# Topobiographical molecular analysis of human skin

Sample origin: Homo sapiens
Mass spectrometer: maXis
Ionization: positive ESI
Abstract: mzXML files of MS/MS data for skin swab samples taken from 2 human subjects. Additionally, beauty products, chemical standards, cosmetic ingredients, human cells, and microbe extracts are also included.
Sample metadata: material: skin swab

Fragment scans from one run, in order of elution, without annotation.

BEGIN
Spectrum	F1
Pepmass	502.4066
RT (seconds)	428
102.068=0.10
125.130=0.08
133.085=0.20
177.112=0.15
199.124=0.10
221.140=0.13
232.125=0.08
243.154=0.08
254.144=0.08
285.279=0.08
295.689=0.08
333.189=0.08
377.213=0.08
384.736=0.08
392.749=0.15
395.226=0.08
481.259=0.14
482.844=0.10
490.857=0.71
491.359=0.75
491.860=0.36
493.335=0.72
493.836=0.26
494.338=0.11
499.371=1.00
499.873=0.99
500.374=0.37
500.871=0.09
END

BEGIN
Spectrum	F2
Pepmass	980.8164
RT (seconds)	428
139.071=0.68
177.110=0.71
187.097=0.64
211.152=0.64
213.107=0.74
215.108=0.90
219.122=0.77
221.145=0.71
227.131=0.77
239.130=0.64
244.124=0.90
285.278=0.68
309.191=0.64
329.306=0.71
367.207=0.77
395.364=0.77
465.322=0.64
481.317=0.77
659.300=0.71
662.407=0.74
739.974=0.71
744.372=0.74
780.454=0.68
825.024=0.68
849.890=0.68
954.343=0.64
963.662=1.00
978.459=0.81
END

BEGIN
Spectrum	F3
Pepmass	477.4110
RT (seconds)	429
102.068=0.05
124.081=0.03
133.085=0.10
177.108=0.04
232.130=0.04
317.706=0.04
327.763=0.06
329.304=0.03
362.220=0.11
362.723=0.04
370.738=0.03
371.785=0.03
373.214=0.04
373.710=0.03
468.845=1.00
469.346=0.59
469.846=0.17
470.349=0.08
471.321=0.44
471.822=0.12
472.326=0.07
END

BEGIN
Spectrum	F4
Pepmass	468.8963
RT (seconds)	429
133.084=0.62
156.037=0.31
177.110=0.57
177.129=0.41
188.107=0.38
208.141=0.32
210.120=0.35
211.146=0.43
243.147=0.63
265.180=0.40
276.150=0.32
329.303=0.67
330.226=0.33
362.222=1.00
363.221=0.54
370.735=0.86
371.238=0.43
373.217=0.43
373.718=0.42
451.351=0.40
457.305=0.60
460.334=0.95
460.827=0.36
461.324=0.49
461.359=0.37
464.431=0.36
466.279=0.32
467.294=0.51
END

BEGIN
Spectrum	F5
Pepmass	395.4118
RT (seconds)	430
95.084=0.19
105.070=0.27
107.085=0.18
109.101=0.28
111.116=0.26
117.071=0.22
119.084=0.33
121.103=0.21
131.085=0.47
133.100=0.59
135.113=0.18
145.101=1.00
147.117=0.41
157.099=0.24
159.116=0.73
173.133=0.32
185.135=0.21
199.148=0.61
201.162=0.43
213.165=0.24
241.196=0.36
255.209=0.49
275.272=0.37
283.241=0.17
287.271=0.23
289.289=0.33
297.254=0.19
301.287=0.26
END

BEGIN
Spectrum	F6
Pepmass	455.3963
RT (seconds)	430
102.069=0.06
133.085=0.20
177.114=0.08
197.228=0.06
210.112=0.07
221.139=0.06
245.225=0.07
254.140=0.11
276.152=0.05
298.168=0.07
325.288=0.18
326.289=0.08
329.304=0.05
340.206=0.21
340.715=0.05
348.723=0.13
349.779=0.05
351.201=0.19
351.702=0.13
352.764=0.05
438.318=0.20
446.831=1.00
447.332=0.68
447.835=0.13
448.340=0.10
449.310=0.62
449.809=0.45
450.320=0.10
END

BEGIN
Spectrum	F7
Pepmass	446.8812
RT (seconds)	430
105.073=0.18
123.119=0.21
133.083=0.21
133.106=0.24
155.097=0.19
161.094=0.19
187.146=0.28
206.115=0.19
210.121=0.20
243.149=0.72
265.161=0.20
266.170=0.24
287.178=0.24
308.726=0.20
309.186=0.30
329.295=0.24
340.211=1.00
341.209=0.21
348.727=0.35
349.224=0.19
371.231=0.19
411.282=0.19
427.367=0.20
431.345=0.24
438.314=0.52
438.816=0.20
444.859=0.19
445.271=0.37
END

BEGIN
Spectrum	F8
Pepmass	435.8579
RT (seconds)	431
111.071=0.10
133.086=0.11
139.144=0.06
141.163=0.07
155.103=0.05
177.108=0.09
189.040=0.06
233.069=0.07
241.246=0.05
286.281=0.05
298.170=0.07
326.707=0.09
329.187=0.37
329.686=0.08
333.185=0.07
365.149=0.07
377.214=0.06
416.807=0.10
417.331=0.06
424.817=0.34
425.316=0.30
425.824=0.16
427.297=1.00
427.798=0.45
428.299=0.17
433.330=0.08
433.829=0.08
434.341=0.08
END

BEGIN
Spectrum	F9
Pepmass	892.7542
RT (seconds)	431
133.083=1.00
153.089=0.59
197.066=0.63
209.117=0.59
219.116=0.59
265.102=0.66
265.164=0.78
267.175=0.69
273.145=0.63
307.171=0.69
313.038=0.66
333.217=0.66
351.965=0.78
359.114=0.69
407.293=0.66
422.282=0.69
449.353=0.66
449.863=0.66
560.286=0.63
573.331=0.66
666.805=0.69
737.445=0.78
827.441=0.63
841.576=0.88
858.752=0.63
875.624=0.94
878.717=0.66
889.511=0.94
END

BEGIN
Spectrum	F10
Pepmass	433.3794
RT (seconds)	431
133.084=0.10
135.093=0.05
155.098=0.05
166.094=0.11
177.112=0.09
201.119=0.06
205.086=0.06
224.091=0.05
228.106=0.06
230.155=0.05
232.129=0.06
233.073=0.09
254.142=0.06
262.129=0.05
277.094=0.05
285.284=0.09
309.192=0.05
318.196=0.16
329.187=0.25
329.304=0.07
331.229=0.05
416.305=0.12
417.303=0.08
424.818=0.38
425.316=0.39
425.820=0.09
427.296=1.00
427.799=0.44
END

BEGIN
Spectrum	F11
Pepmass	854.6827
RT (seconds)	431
120.091=0.15
149.059=0.14
168.803=0.14
177.116=0.18
179.131=0.14
185.171=0.15
187.121=0.15
196.134=0.15
239.158=0.18
243.051=0.18
260.064=0.15
279.019=0.16
285.267=0.17
289.187=0.17
307.268=0.23
331.141=0.15
437.210=0.20
523.265=0.15
551.310=0.16
665.327=0.15
693.481=0.15
757.973=0.16
833.643=0.16
850.631=1.00
851.640=0.60
852.500=0.19
852.638=0.42
852.995=0.15
END

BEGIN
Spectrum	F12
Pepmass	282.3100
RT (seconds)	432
95.084=0.14
97.064=0.13
109.103=0.21
111.081=0.14
111.117=0.32
114.091=0.23
121.101=0.17
125.097=0.18
128.105=0.17
135.117=0.41
136.121=0.17
137.132=0.15
139.113=0.17
139.149=0.15
142.121=0.38
149.131=0.27
163.148=0.18
170.153=0.22
177.164=0.16
181.163=0.15
191.179=0.23
192.184=0.13
212.199=0.13
226.218=0.14
240.238=0.19
247.241=1.00
265.252=0.79
266.257=0.17
END

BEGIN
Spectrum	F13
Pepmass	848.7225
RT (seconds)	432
117.090=0.57
121.104=0.49
131.000=0.53
198.234=0.45
210.110=0.43
221.143=0.47
227.053=0.45
253.150=0.41
265.160=0.51
285.130=0.43
309.193=0.63
314.200=0.47
327.235=0.47
377.690=0.43
382.228=0.45
393.256=0.51
399.228=0.53
427.314=0.41
451.302=0.51
576.769=0.57
589.480=0.61
660.878=0.45
689.414=0.47
745.469=0.43
831.609=1.00
832.618=0.69
833.632=0.47
846.547=0.53
END

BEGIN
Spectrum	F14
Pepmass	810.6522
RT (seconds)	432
201.006=0.30
243.122=0.30
246.054=0.33
266.195=0.28
268.180=0.29
287.282=0.29
355.102=0.31
483.347=0.35
499.314=0.36
504.258=0.28
518.048=0.31
778.511=0.29
790.613=0.40
793.577=0.34
806.613=0.99
807.613=1.00
END

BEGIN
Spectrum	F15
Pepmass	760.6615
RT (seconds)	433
133.087=0.25
154.000=0.07
177.112=0.19
178.112=0.06
205.062=0.06
221.139=0.15
265.168=0.10
285.281=0.11
286.286=0.09
309.189=0.13
329.305=0.18
331.217=0.07
353.211=0.11
397.242=0.06
435.361=0.06
449.301=0.07
450.313=0.06
523.411=0.06
547.331=0.15
549.334=0.07
549.449=0.06
649.388=0.06
699.543=0.07
741.511=0.08
743.551=1.00
744.552=0.47
745.570=0.19
758.466=0.07
END

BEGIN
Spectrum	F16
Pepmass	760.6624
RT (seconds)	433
133.085=0.23
175.093=0.05
177.112=0.08
221.135=0.08
265.164=0.08
285.278=0.18
309.191=0.06
329.306=0.20
353.217=0.11
373.329=0.07
441.273=0.08
449.301=0.14
485.297=0.05
743.551=1.00
744.557=0.33
745.553=0.17
END

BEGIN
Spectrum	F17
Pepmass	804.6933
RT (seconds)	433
113.136=0.18
117.090=0.18
127.077=0.17
133.084=0.38
149.059=0.15
161.117=0.15
267.181=0.16
293.196=0.17
298.260=0.15
309.191=0.20
329.306=0.70
337.109=0.26
343.236=0.15
355.229=0.15
365.833=0.18
373.340=0.17
411.367=0.26
416.241=0.15
449.311=0.18
466.344=0.17
473.297=0.15
475.234=0.15
493.328=0.15
571.904=0.15
640.471=0.15
787.578=0.74
788.579=1.00
802.448=0.23
END

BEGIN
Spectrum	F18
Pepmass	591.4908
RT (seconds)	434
107.049=0.03
411.362=1.00
412.365=0.28
429.372=0.12
430.376=0.06
END

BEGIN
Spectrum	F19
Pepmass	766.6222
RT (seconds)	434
77.074=0.24
131.086=0.19
207.135=0.19
228.112=0.19
244.992=0.20
287.279=0.19
449.306=0.26
450.310=0.51
451.308=0.29
569.310=0.20
594.454=0.29
681.787=0.19
745.565=0.32
762.583=0.74
763.585=1.00
764.583=0.21
END

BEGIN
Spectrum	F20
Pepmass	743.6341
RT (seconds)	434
111.119=0.21
117.093=0.33
125.128=0.17
133.085=1.00
161.115=0.18
177.111=0.73
178.114=0.17
197.227=0.23
216.092=0.19
221.138=0.30
242.261=0.19
263.152=0.24
265.163=0.70
267.181=0.19
269.258=0.21
285.278=0.87
286.288=0.30
309.188=0.28
329.303=0.85
330.335=0.17
353.221=0.44
354.214=0.24
365.132=0.26
445.362=0.19
529.309=0.19
547.333=0.51
688.047=0.19
735.945=0.20
END

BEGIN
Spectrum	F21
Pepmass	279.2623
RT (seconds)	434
95.010=0.21
95.086=0.32
97.103=0.32
101.095=0.19
109.101=0.52
111.080=0.21
111.117=0.40
114.096=0.35
121.102=0.32
123.116=0.22
127.113=0.28
128.108=0.48
135.115=0.29
137.131=0.29
147.080=0.19
149.134=0.47
151.152=0.21
163.146=0.29
167.143=0.25
173.131=0.44
177.164=0.29
205.196=0.30
210.161=0.19
212.200=0.29
240.233=0.21
247.245=0.87
264.268=0.21
265.252=1.00
END

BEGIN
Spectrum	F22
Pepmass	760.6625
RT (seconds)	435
117.092=0.18
118.095=0.18
120.080=0.20
133.084=0.51
157.100=0.18
177.111=0.43
207.104=0.18
212.147=0.18
221.137=0.45
241.092=0.21
241.255=0.26
247.081=0.18
291.208=0.18
311.197=0.20
327.205=0.26
327.260=0.23
329.307=0.32
373.323=0.23
409.161=0.19
449.297=0.45
579.350=0.20
743.552=1.00
744.554=0.63
745.554=0.22
757.481=0.25
757.534=0.18
758.435=0.18
758.997=0.18
END

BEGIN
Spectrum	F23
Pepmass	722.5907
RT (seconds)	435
121.100=0.20
134.090=0.25
177.101=0.32
215.091=0.27
249.189=0.20
287.279=0.20
338.208=0.19
381.101=0.20
425.258=0.19
434.669=0.19
677.501=0.20
702.536=0.20
718.560=0.71
719.561=1.00
720.563=0.57
720.801=0.24
END

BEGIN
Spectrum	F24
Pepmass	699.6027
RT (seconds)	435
105.035=0.17
113.064=0.18
117.089=0.36
133.084=0.81
135.095=0.20
177.112=0.92
178.114=0.32
221.139=0.89
245.146=0.28
265.166=0.62
266.164=0.28
285.277=0.83
286.283=0.37
309.186=0.48
329.306=1.00
343.156=0.35
365.128=0.31
399.267=0.19
401.224=0.25
441.272=0.23
479.404=0.20
503.304=0.30
523.414=0.23
649.423=0.22
655.508=0.21
660.250=0.18
663.490=0.20
697.469=0.29
END

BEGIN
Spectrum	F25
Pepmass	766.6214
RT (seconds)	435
99.042=0.44
107.086=0.42
147.119=0.56
169.004=0.47
195.064=0.60
199.066=0.44
218.087=0.53
225.110=0.51
252.138=0.53
263.083=0.47
275.160=0.44
319.121=0.60
330.122=0.47
333.069=0.58
338.117=1.00
347.237=0.67
366.152=0.51
368.164=0.47
449.300=0.89
449.357=0.49
472.201=0.44
523.424=0.73
530.645=0.53
693.497=0.53
746.930=0.47
747.560=0.44
762.598=0.49
763.599=0.56
END

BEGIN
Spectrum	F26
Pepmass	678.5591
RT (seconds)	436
177.107=0.07
190.144=0.03
280.069=0.03
337.105=0.56
338.109=0.14
339.114=0.04
365.135=1.00
366.138=0.32
367.140=0.04
658.515=0.06
674.521=0.06
675.534=0.16
676.509=0.06
END

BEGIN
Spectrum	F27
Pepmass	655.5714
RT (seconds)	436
117.089=0.20
133.085=1.00
146.851=0.14
175.094=0.17
177.111=0.53
177.138=0.13
197.224=0.31
221.141=0.54
241.254=0.22
263.157=0.14
265.162=0.35
266.172=0.14
285.280=0.66
309.191=0.31
329.304=0.62
337.103=0.60
338.108=0.58
339.108=0.23
353.217=0.18
397.243=0.31
415.253=0.23
441.281=0.19
459.282=0.34
460.283=0.14
481.365=0.14
567.448=0.21
568.451=0.19
611.469=0.16
END

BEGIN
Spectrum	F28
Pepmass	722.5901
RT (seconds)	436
121.102=0.57
143.102=0.55
155.105=0.45
157.087=0.59
175.017=0.45
208.129=0.48
227.188=0.45
247.200=0.55
262.996=0.50
293.176=0.52
307.236=0.52
337.103=0.70
337.203=0.45
365.365=0.52
375.194=0.48
381.107=1.00
403.246=0.55
409.269=0.52
519.361=0.57
521.016=0.48
524.366=0.48
633.151=0.48
677.351=0.57
719.545=0.70
719.588=0.50
719.923=0.48
720.369=0.57
720.429=0.68
END

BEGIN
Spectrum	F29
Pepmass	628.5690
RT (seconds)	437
133.086=0.08
177.112=0.09
221.138=0.07
265.166=0.04
285.279=0.08
309.189=0.03
329.305=0.08
330.307=0.04
353.212=0.04
415.254=0.11
416.262=0.04
611.473=1.00
612.478=0.35
613.479=0.10
END

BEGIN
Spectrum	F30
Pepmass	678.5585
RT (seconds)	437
337.105=0.42
338.108=0.08
365.136=1.00
366.139=0.22
367.143=0.03
661.420=0.04
674.542=0.03
675.531=0.04
END

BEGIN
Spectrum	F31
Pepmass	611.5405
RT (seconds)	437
118.097=0.21
131.074=0.56
133.085=1.00
134.088=0.32
161.132=0.20
177.112=0.90
177.157=0.22
190.131=0.22
192.948=0.20
197.227=0.22
222.135=0.35
242.256=0.30
265.163=0.43
265.196=0.21
267.156=0.49
285.279=0.43
286.286=0.45
309.190=0.33
310.195=0.30
327.203=0.34
329.305=0.91
330.305=0.35
337.101=0.27
353.225=0.22
373.328=0.26
415.253=0.86
416.245=0.28
567.449=0.24
END

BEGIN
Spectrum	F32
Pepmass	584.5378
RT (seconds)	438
133.085=0.18
177.112=0.14
221.138=0.09
241.254=0.03
265.165=0.07
285.279=0.13
286.280=0.04
329.306=0.08
330.306=0.04
371.228=0.16
373.332=0.03
479.397=0.04
523.418=0.04
567.447=1.00
568.449=0.42
569.454=0.11
END

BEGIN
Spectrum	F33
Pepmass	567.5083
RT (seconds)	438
117.091=0.24
133.087=1.00
133.109=0.10
175.096=0.11
177.111=0.78
197.227=0.18
201.159=0.11
221.138=0.27
239.142=0.15
241.251=0.23
242.258=0.23
265.162=0.12
266.179=0.11
267.152=0.11
267.178=0.11
271.115=0.11
283.175=0.25
285.279=0.47
286.286=0.17
309.195=0.19
329.303=0.17
330.306=0.14
353.214=0.11
371.227=0.86
373.328=0.12
408.268=0.14
428.108=0.11
465.378=0.11
END

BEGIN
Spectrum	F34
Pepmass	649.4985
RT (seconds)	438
121.034=0.04
150.061=0.04
163.145=0.04
193.131=0.04
195.115=0.03
200.973=0.03
209.140=0.03
251.085=0.03
261.178=0.04
308.269=0.05
337.104=1.00
338.105=0.23
339.107=0.03
353.410=0.03
381.222=0.03
425.334=0.03
469.763=0.04
569.368=0.03
570.417=0.03
577.151=0.04
577.457=0.04
588.324=0.03
590.404=0.03
596.463=0.03
597.478=0.03
605.409=0.03
609.302=0.04
647.468=0.04
END

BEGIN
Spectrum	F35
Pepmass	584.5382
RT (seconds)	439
133.086=0.14
177.112=0.14
221.138=0.06
265.164=0.05
285.278=0.13
309.189=0.04
329.305=0.08
330.312=0.05
371.226=0.15
567.446=1.00
568.450=0.28
569.450=0.05
END

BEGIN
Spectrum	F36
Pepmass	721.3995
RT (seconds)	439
105.033=0.82
107.039=0.51
140.114=0.41
146.100=0.51
153.091=0.41
165.052=0.57
177.089=1.00
178.089=0.47
183.099=0.43
209.114=0.47
245.197=0.41
274.158=0.51
275.196=0.41
325.198=0.47
337.103=0.61
339.192=0.51
349.193=0.55
353.163=0.51
365.139=0.80
366.128=0.43
405.258=0.45
416.224=0.43
477.378=0.55
525.537=0.43
625.405=0.41
672.500=0.45
718.409=0.47
719.462=0.59
END

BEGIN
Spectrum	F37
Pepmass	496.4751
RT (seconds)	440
113.130=0.03
133.085=0.12
177.111=0.10
221.137=0.04
241.250=0.04
265.164=0.03
283.175=0.28
284.176=0.05
285.278=0.14
329.306=0.06
479.393=1.00
480.397=0.21
481.400=0.07
END

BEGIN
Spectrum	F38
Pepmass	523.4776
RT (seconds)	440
117.090=0.17
127.146=0.25
133.086=1.00
134.089=0.15
141.161=0.15
177.111=0.83
195.119=0.29
197.226=0.31
205.143=0.16
221.138=0.18
239.150=0.19
241.255=0.23
284.176=0.15
285.277=0.44
286.279=0.17
309.203=0.16
327.200=0.84
329.302=0.52
330.302=0.16
347.316=0.17
391.335=0.15
435.367=0.15
436.374=0.21
471.352=0.18
479.395=0.15
509.410=0.18
521.211=0.29
521.332=0.32
END

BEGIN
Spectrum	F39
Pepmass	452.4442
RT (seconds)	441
133.085=0.16
177.111=0.09
197.227=0.03
221.139=0.04
239.149=0.27
240.154=0.04
241.253=0.04
285.276=0.07
329.307=0.04
435.368=1.00
436.372=0.26
437.374=0.03
END

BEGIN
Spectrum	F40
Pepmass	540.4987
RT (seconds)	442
125.059=0.09
127.158=0.09
133.087=0.12
134.014=0.08
177.113=0.28
178.117=0.08
190.134=0.08
233.148=0.09
261.113=0.08
265.164=0.16
273.244=0.08
285.278=0.15
327.203=0.38
329.307=0.14
337.085=0.08
351.231=0.08
366.164=0.08
466.331=0.08
479.403=0.11
480.511=0.08
482.269=0.08
498.491=0.15
520.971=0.08
523.420=1.00
524.423=0.32
525.425=0.12
532.259=0.08
538.346=0.12
END

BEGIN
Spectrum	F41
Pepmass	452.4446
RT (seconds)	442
133.086=0.14
177.113=0.07
221.137=0.03
239.149=0.27
240.152=0.03
285.279=0.09
435.368=1.00
436.371=0.22
437.375=0.05
END

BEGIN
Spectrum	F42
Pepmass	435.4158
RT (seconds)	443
113.136=0.12
117.090=0.11
121.082=0.11
123.121=0.11
133.086=0.78
141.164=0.10
145.104=0.18
151.094=0.18
177.112=0.39
178.111=0.21
189.164=0.10
195.122=0.17
197.221=0.17
204.190=0.10
227.248=0.13
239.146=1.00
240.151=0.24
241.253=0.19
264.204=0.10
268.226=0.11
285.274=0.25
307.226=0.11
329.339=0.11
348.327=0.13
372.047=0.12
391.337=0.12
424.131=0.11
425.225=0.11
END

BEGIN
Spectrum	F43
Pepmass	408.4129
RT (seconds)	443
133.086=0.12
177.113=0.08
195.122=0.32
197.224=0.04
241.254=0.03
285.279=0.06
391.342=1.00
392.345=0.23
END

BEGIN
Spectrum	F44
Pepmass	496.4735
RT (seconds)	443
97.099=0.09
127.149=0.08
133.085=0.21
141.892=0.09
148.104=0.08
159.119=0.09
181.125=0.13
209.083=0.09
221.138=0.12
223.095=0.08
227.128=0.08
239.148=0.08
241.106=0.13
247.169=0.18
265.135=0.09
281.115=0.08
283.176=0.27
284.179=0.12
285.281=0.14
295.227=0.09
307.205=0.08
329.306=0.14
435.365=0.09
438.329=0.12
470.320=0.08
479.393=1.00
480.399=0.23
494.562=0.10
END

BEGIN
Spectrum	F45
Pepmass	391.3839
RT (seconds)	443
89.058=0.05
97.103=0.07
107.068=0.06
111.113=0.05
117.090=0.05
127.113=0.05
133.085=0.41
134.085=0.06
141.164=0.05
147.119=0.05
149.020=0.06
151.096=0.11
152.099=0.06
155.174=0.05
167.105=0.07
177.112=0.20
195.123=1.00
196.124=0.11
196.904=0.05
197.226=0.10
206.895=0.05
241.251=0.05
242.224=0.07
285.278=0.06
346.722=0.05
347.314=0.07
361.303=0.05
389.186=0.08
END

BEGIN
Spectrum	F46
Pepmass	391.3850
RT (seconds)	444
89.060=0.06
97.113=0.07
107.067=0.07
113.133=0.11
122.102=0.06
125.132=0.07
127.146=0.07
133.086=0.45
134.083=0.07
134.099=0.10
141.165=0.13
149.021=0.06
151.029=0.06
151.095=0.36
157.100=0.07
177.111=0.36
191.179=0.07
195.121=1.00
196.128=0.13
197.224=0.07
285.275=0.09
347.316=0.25
349.330=0.07
360.246=0.08
377.315=0.07
END

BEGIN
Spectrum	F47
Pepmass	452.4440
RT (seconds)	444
106.068=0.09
119.084=0.07
125.092=0.09
133.085=0.16
138.128=0.07
163.077=0.07
174.135=0.09
209.143=0.10
215.137=0.09
239.149=0.27
240.211=0.07
241.259=0.08
258.179=0.07
260.134=0.08
262.165=0.08
313.221=0.08
329.306=0.14
337.134=0.08
359.258=0.12
388.034=0.10
410.348=0.08
415.357=0.08
431.277=0.08
432.352=0.12
435.367=1.00
436.363=0.10
437.339=0.08
449.358=0.08
END

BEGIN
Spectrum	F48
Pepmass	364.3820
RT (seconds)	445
89.060=0.11
107.070=0.09
108.066=0.08
127.144=0.11
133.087=0.50
139.149=0.08
151.097=1.00
152.104=0.06
163.074=0.08
164.073=0.08
192.874=0.08
197.224=0.15
269.132=0.09
285.279=0.17
286.272=0.09
308.112=0.08
342.710=0.11
347.313=0.60
348.318=0.22
END

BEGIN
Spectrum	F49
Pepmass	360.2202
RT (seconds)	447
105.032=0.31
106.037=0.04
161.132=0.03
163.076=1.00
164.079=0.12
165.082=0.05
END

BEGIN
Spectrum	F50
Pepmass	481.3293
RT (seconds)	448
95.086=0.43
105.070=0.45
109.066=0.36
153.091=0.36
171.008=0.45
189.129=0.45
190.161=0.37
191.108=0.36
194.129=0.36
201.164=0.37
243.156=0.45
255.207=0.36
271.217=0.36
273.968=0.36
279.179=0.45
283.179=0.36
308.870=0.36
352.167=0.36
368.263=0.43
382.329=0.36
404.193=0.39
413.221=0.48
413.342=0.43
415.321=0.46
421.339=0.36
426.218=0.37
465.383=1.00
479.310=0.37
END

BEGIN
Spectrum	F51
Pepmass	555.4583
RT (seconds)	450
107.088=0.12
117.088=0.11
134.087=0.09
203.137=0.10
227.140=0.10
240.109=0.12
241.099=0.10
249.264=0.10
265.258=0.10
267.032=0.11
276.157=0.10
283.152=0.16
302.144=0.10
309.280=1.00
310.285=0.15
315.117=0.11
331.896=0.10
405.217=0.10
473.321=0.14
516.321=0.10
527.348=0.10
529.318=0.11
542.652=0.12
546.888=0.40
547.394=0.34
547.898=0.10
549.864=0.19
553.275=0.23
END
